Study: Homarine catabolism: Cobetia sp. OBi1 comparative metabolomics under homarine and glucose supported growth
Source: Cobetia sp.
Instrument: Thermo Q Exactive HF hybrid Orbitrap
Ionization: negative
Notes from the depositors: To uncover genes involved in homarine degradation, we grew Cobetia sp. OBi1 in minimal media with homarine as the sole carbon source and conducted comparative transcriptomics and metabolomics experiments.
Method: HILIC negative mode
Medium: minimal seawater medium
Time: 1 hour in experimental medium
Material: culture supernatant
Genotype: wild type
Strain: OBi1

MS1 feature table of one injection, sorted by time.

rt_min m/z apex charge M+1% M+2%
21.28 293.177 6.6e4 - - -
21.28 135.035 6.0e4 - - -
21.28 127.039 5.3e4 - - -
21.30 132.039 6.7e4 - - -
21.31 178.073 9.0e4 - - -
21.31 154.947 6.5e4 - - -
21.31 124.033 5.8e4 - - -
21.31 124.009 5.3e4 - - -
21.34 182.057 1.4e5 - - -
21.36 118.941 8.6e4 - - -
21.36 126.019 7.2e4 - - -
21.36 215.057 6.6e4 - - -
21.38 198.023 9.2e4 - - -
21.38 172.976 7.9e4 - - -
21.38 248.080 7.9e4 - - -
21.38 132.030 7.9e4 - - -
21.39 112.985 9.1e4 - - -
21.39 123.008 7.2e4 - - -
21.39 153.066 6.2e4 - - -
21.41 206.068 8.6e4 - - -
21.41 69.016 8.0e4 - - -
21.41 339.200 6.8e4 - - -
21.42 244.905 6.5e4 - - -
21.44 140.046 3.7e5 - - -
21.44 138.030 2.9e5 - - -
21.44 100.039 2.2e5 - - -
21.44 162.078 1.4e5 - - -
21.44 230.105 1.3e5 - - -
21.44 217.073 1.2e5 - - -
21.44 192.078 1.2e5 - - -
21.44 149.054 1.2e5 - - -
21.44 122.072 1.1e5 - - -
21.44 176.083 1.1e5 - - -
21.44 108.045 9.2e4 - - -
21.44 180.041 8.8e4 - - -
21.44 170.056 8.1e4 - - -
21.44 68.024 7.7e4 - - -
21.44 239.105 7.4e4 - - -
21.44 108.032 6.8e4 - - -
21.44 96.032 6.0e4 - - -
21.45 188.954 1.1e5 - - -
21.45 85.003 7.9e4 - - -
21.47 61.001 1.7e5 - - -
21.47 146.024 7.3e4 - - -
21.47 238.949 6.4e4 - - -
21.49 238.889 6.6e4 - - -
21.49 88.039 5.5e4 - - -
21.50 93.019 7.4e4 - - -
21.53 132.983 8.2e4 - - -
21.56 146.035 3.9e5 - - -
21.56 226.074 1.5e5 - - -
21.56 220.084 1.0e5 - - -
21.56 190.062 1.0e5 - - -
21.56 168.077 1.0e5 - - -
21.56 143.036 9.4e4 - - -
21.56 112.051 6.2e4 - - -
21.56 176.065 5.6e4 - - -
21.58 133.040 3.7e5 - - -
21.58 161.046 3.5e5 - - -
21.58 178.062 2.3e5 - - -
21.58 246.100 8.3e4 - - -
21.58 211.074 7.8e4 - - -
21.58 113.024 7.4e4 - - -
21.59 172.051 1.4e5 - - -
21.59 99.055 8.7e4 - - -
21.59 108.045 7.6e4 - - -
21.59 117.055 7.2e4 - - -
21.59 244.905 6.6e4 - - -
21.59 258.100 6.6e4 - - -
21.59 136.014 6.5e4 - - -
21.61 181.073 8.9e4 - - -
21.61 143.046 7.2e4 - - -
21.61 182.047 7.2e4 - - -
21.61 68.024 5.8e4 - - -
21.61 125.071 5.5e4 - - -
21.63 180.078 1.4e5 - - -
21.63 206.068 8.8e4 - - -
21.63 121.059 8.1e4 - - -
21.63 115.003 7.4e4 - - -
21.63 198.023 7.2e4 - - -
21.63 235.122 7.1e4 - - -
21.63 178.073 6.4e4 - - -
21.64 196.063 1.6e5 - - -
21.64 61.036 8.0e4 - - -
21.70 226.074 9.1e4 - - -
21.70 182.047 6.3e4 - - -
21.70 119.044 5.8e4 - - -
21.73 185.047 9.6e4 - - -
21.73 124.039 5.8e4 - - -
21.75 406.903 7.9e4 - - -
21.75 199.074 6.8e4 - - -
21.75 224.039 6.5e4 - - -
21.77 194.952 6.4e4 - - -
21.80 186.003 7.6e4 - - -
21.80 214.934 7.3e4 - - -
21.80 172.976 6.6e4 - - -
21.80 195.089 5.8e4 - - -
21.81 143.071 9.3e4 - - -
21.83 94.040 1.0e5 - - -
21.83 194.057 8.2e4 - - -
21.84 204.913 7.0e4 - - -
21.86 61.001 3.4e5 - - -
21.86 244.905 5.9e4 - - -
21.88 259.096 7.8e4 - - -
21.89 76.987 4.8e5 - - -
21.89 94.004 3.9e5 - - -
21.89 155.036 9.6e4 - - -
21.89 112.051 9.5e4 - - -
21.89 192.077 9.4e4 - - -
21.89 168.961 9.0e4 - - -
21.91 132.983 6.6e4 - - -
21.92 147.056 1.0e5 - - -
21.92 93.019 7.3e4 - - -
21.92 253.085 5.8e4 - - -
21.94 119.035 6.0e4 - - -
